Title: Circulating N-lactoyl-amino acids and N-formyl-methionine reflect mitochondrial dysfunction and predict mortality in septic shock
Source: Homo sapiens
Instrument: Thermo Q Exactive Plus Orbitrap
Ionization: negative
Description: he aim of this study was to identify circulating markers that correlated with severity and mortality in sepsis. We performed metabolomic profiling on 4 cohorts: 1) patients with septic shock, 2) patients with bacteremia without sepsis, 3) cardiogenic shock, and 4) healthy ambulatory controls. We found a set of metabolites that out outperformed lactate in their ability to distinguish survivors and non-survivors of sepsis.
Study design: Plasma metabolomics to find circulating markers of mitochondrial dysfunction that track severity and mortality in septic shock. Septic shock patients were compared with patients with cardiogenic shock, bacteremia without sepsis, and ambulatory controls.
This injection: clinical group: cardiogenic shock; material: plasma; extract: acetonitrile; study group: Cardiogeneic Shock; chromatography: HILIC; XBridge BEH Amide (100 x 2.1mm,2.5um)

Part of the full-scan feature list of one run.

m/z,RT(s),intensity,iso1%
503.323,153,1.1e5,-
200.986,153,1.1e5,-
512.269,153,1.1e5,-
499.291,153,9.3e4,-
918.044,153,8.8e4,140
199.007,153,8.0e4,-
206.015,153,7.2e4,-
217.084,154,6.0e5,14
174.043,154,4.2e5,14
165.013,154,4.1e5,-
151.034,154,3.8e5,-
140.989,154,3.3e5,-
236.093,154,3.2e5,-
295.111,154,3.0e5,-
295.028,154,2.6e5,-
171.068,154,2.4e5,-
379.023,154,2.1e5,-
122.007,154,1.9e5,-
128.005,154,1.8e5,-
305.161,154,1.8e5,-
144.057,154,1.7e5,-
202.108,154,1.7e5,-
319.140,154,1.6e5,-
150.002,154,1.6e5,-
110.007,154,1.4e5,-
98.036,154,1.4e5,-
70.018,154,1.4e5,-
699.017,154,1.3e5,-
222.034,154,1.3e5,-
211.018,154,1.3e5,-
263.078,154,1.2e5,-
210.009,154,1.1e5,-
208.022,154,1.0e5,-
136.010,154,9.2e4,-
144.003,154,9.1e4,-
128.008,154,8.5e4,-
275.120,154,7.9e4,-
181.008,154,7.7e4,-
343.995,154,7.2e4,-
136.015,154,6.1e4,-
145.041,154,5.4e4,-
691.029,155,7.7e5,56
75.009,155,5.3e5,-
100.787,155,5.3e5,-
558.987,155,5.1e5,37
275.036,155,4.6e5,-
137.018,155,4.0e5,-
315.042,155,2.8e5,-
243.064,155,2.4e5,-
97.012,155,2.4e5,-
192.067,155,2.2e5,-
265.051,155,2.0e5,-
234.046,155,2.0e5,-
100.898,155,1.7e5,-
929.034,155,1.6e5,71
123.015,155,1.5e5,-
278.990,155,1.4e5,-
104.038,155,1.4e5,-
80.262,155,1.4e5,-
281.983,155,1.4e5,-
100.785,155,1.4e5,-
164.018,155,1.4e5,-
514.284,155,1.3e5,-
700.015,155,1.3e5,-
126.042,155,1.2e5,-
525.225,155,1.1e5,-
919.543,155,1.1e5,-
105.046,155,1.1e5,-
209.046,155,1.0e5,-
88.004,155,9.8e4,-
490.979,155,8.5e4,-
213.086,155,8.3e4,-
497.276,155,8.1e4,-
101.008,155,8.1e4,-
158.939,155,8.0e4,-
461.186,155,7.2e4,-
218.046,155,6.9e4,-
249.045,155,6.9e4,-
293.046,155,6.7e4,-
116.929,156,9.1e5,-
599.262,156,8.3e5,43
77.683,156,7.3e5,-
103.004,156,5.2e5,-
278.048,156,3.9e5,-
288.619,156,3.1e5,-
453.023,156,3.1e5,-
108.031,156,2.9e5,-
109.015,156,2.6e5,-
173.036,156,2.5e5,-
149.028,156,2.3e5,-
74.025,156,2.0e5,-
77.795,156,2.0e5,-
558.100,156,1.8e5,-
321.067,156,1.7e5,-
117.046,156,1.7e5,-
144.000,156,1.6e5,-
77.682,156,1.5e5,-
117.929,156,1.4e5,-
124.023,156,1.3e5,-
232.028,156,1.1e5,-
268.112,156,1.1e5,-
161.036,156,1.1e5,-
657.332,156,1.1e5,-
581.241,156,9.2e4,-
447.130,156,8.9e4,-
570.341,156,8.1e4,-
148.010,156,8.1e4,-
130.054,156,8.0e4,-
139.007,156,7.5e4,-
489.000,157,7.6e5,-
201.103,157,6.2e5,-
327.096,157,3.4e5,-
407.035,157,3.2e5,-
218.030,157,2.6e5,-
87.006,157,2.2e5,-
93.010,157,1.8e5,-
170.008,157,1.4e5,-
129.046,157,1.4e5,-
459.170,157,1.2e5,-
247.200,157,1.2e5,-
243.013,157,1.1e5,-
142.066,157,1.1e5,-
136.023,157,1.1e5,-
250.040,157,1.0e5,-
613.240,157,9.8e4,-
91.579,157,7.3e4,-
159.067,157,6.7e4,-
75.009,158,3.8e5,-
369.175,158,2.6e5,-
140.989,158,2.5e5,-
96.960,158,1.5e5,-
919.044,158,1.2e5,-
116.035,158,9.6e4,-
116.050,160,6.4e5,-
91.468,160,2.1e5,-
389.091,160,1.6e5,-
112.986,160,1.4e5,-
194.906,160,1.2e5,-
244.085,160,9.8e4,-
157.051,160,9.7e4,-
295.062,160,7.5e4,-
349.105,160,6.3e4,-
244.967,161,4.4e5,-
308.089,161,3.7e5,-
245.224,161,3.2e5,-
372.164,161,2.9e5,-
245.049,161,2.2e5,-
245.118,161,1.9e5,-
213.017,161,1.8e5,-
91.030,161,1.8e5,-
92.291,161,1.3e5,-
349.243,161,8.7e4,-
86.998,161,7.1e4,-
183.061,161,5.5e4,-
127.076,161,4.5e4,-
114.997,162,4.9e5,-
82.149,162,1.5e5,-
197.068,162,1.5e5,-
99.009,162,1.1e5,-
737.301,162,9.5e4,-
96.999,162,5.1e4,-
91.468,163,1.8e5,-
72.009,163,1.6e5,-
149.046,163,1.2e5,-
215.015,163,9.3e4,-
245.151,163,8.7e4,-
369.396,163,8.0e4,-
77.015,163,4.8e4,-
167.101,163,3.9e4,-
244.963,164,3.0e5,-
210.044,164,2.2e5,-
227.087,164,1.4e5,-
108.032,164,1.4e5,-
122.976,164,9.6e4,-
370.135,164,8.2e4,-
74.417,164,6.5e4,-
250.881,164,6.0e4,-
140.989,165,2.0e5,-
99.045,165,7.1e4,-
818.592,165,4.6e4,-
130.041,165,4.2e4,-
118.059,167,6.7e5,14
92.035,167,2.8e5,-
544.049,167,2.7e5,34
257.078,167,1.9e5,-
369.391,167,8.4e4,-
258.992,167,8.3e4,-
192.116,167,8.2e4,-
449.082,167,6.8e4,-
271.076,167,5.6e4,-
118.041,168,1.7e5,-
98.007,168,1.5e5,-
165.092,168,1.3e5,-
92.023,168,1.0e5,-
321.235,168,8.0e4,-
221.067,168,7.9e4,-
251.146,168,5.4e4,-
212.129,168,5.1e4,-
117.098,168,4.8e4,-
333.109,169,7.0e5,22
